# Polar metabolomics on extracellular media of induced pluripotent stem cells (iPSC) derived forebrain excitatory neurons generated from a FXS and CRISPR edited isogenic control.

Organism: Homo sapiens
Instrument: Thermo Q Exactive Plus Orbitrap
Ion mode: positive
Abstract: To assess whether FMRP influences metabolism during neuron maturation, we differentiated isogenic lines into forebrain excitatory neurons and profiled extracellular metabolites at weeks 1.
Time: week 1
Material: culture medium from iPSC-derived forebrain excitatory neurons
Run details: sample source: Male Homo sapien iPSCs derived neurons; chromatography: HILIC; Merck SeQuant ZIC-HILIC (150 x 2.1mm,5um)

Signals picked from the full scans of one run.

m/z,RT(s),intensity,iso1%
240.170,430,4.1e4,-
108.081,430,3.7e4,-
179.126,431,4.0e5,-
144.982,431,4.0e5,-
83.061,431,3.4e5,-
156.991,431,2.2e5,-
169.076,431,1.0e5,-
220.040,431,1.0e5,-
120.091,431,9.9e4,-
121.076,431,9.4e4,-
200.068,431,8.7e4,-
221.074,431,7.5e4,-
227.081,431,7.3e4,-
115.964,431,7.2e4,-
186.944,431,6.4e4,-
239.149,431,6.4e4,-
170.064,431,6.2e4,-
148.043,431,5.3e4,-
85.029,431,5.0e4,-
96.958,431,4.1e4,-
128.954,432,4.5e5,-
163.110,432,4.0e5,-
73.077,432,3.4e5,-
122.097,432,2.6e5,-
103.039,432,1.9e5,-
146.980,432,1.8e5,-
179.154,432,1.3e5,-
144.927,432,8.1e4,-
165.139,432,7.7e4,-
180.044,432,6.4e4,-
154.123,432,5.7e4,-
416.373,432,5.6e4,-
139.988,432,5.3e4,-
279.191,432,4.8e4,-
210.197,432,4.4e4,-
102.092,434,3.9e5,-
113.071,434,3.1e5,-
118.091,434,1.4e5,-
85.077,434,1.3e5,-
222.112,434,1.2e5,-
405.199,434,1.0e5,-
127.123,434,1.0e5,-
173.092,434,8.8e4,-
89.108,434,8.7e4,-
232.040,434,8.6e4,-
283.070,434,8.0e4,-
154.053,434,7.2e4,-
170.092,434,6.6e4,-
154.134,434,5.5e4,-
162.133,435,2.2e5,-
162.090,435,1.4e5,-
87.092,435,1.3e5,-
146.118,435,1.1e5,-
132.056,435,6.2e4,-
174.112,435,5.8e4,-
120.972,435,5.3e4,-
188.128,435,4.4e4,-
130.098,435,4.1e4,-
111.056,437,4.3e5,-
188.035,437,1.2e5,-
141.102,437,9.5e4,-
137.984,437,7.4e4,-
173.129,437,7.2e4,-
143.118,437,6.6e4,-
104.037,437,3.6e4,-
119.093,437,3.5e4,-
112.087,438,4.1e5,-
116.107,438,2.1e5,-
213.123,438,1.4e5,-
428.275,438,8.8e4,-
147.022,438,8.0e4,-
241.102,438,6.9e4,-
148.087,438,6.8e4,-
107.049,438,5.9e4,-
326.090,438,5.1e4,-
146.081,440,3.3e5,-
172.097,440,1.7e5,-
149.027,440,1.3e5,-
210.017,440,6.8e4,-
72.045,440,4.9e4,-
200.165,440,4.5e4,-
164.082,440,4.4e4,-
180.113,440,3.5e4,-
135.081,440,3.4e4,-
224.134,440,2.9e4,-
155.093,440,2.5e4,-
114.092,441,3.7e5,-
118.082,441,1.5e5,-
145.097,441,1.2e5,-
150.077,441,6.3e4,-
101.060,441,3.6e4,-
163.075,441,3.1e4,-
328.160,441,2.9e4,-
199.083,443,1.6e5,-
137.082,443,8.6e4,-
114.111,443,6.2e4,-
140.107,443,4.5e4,-
179.118,443,4.2e4,-
166.046,443,4.0e4,-
175.098,443,3.9e4,-
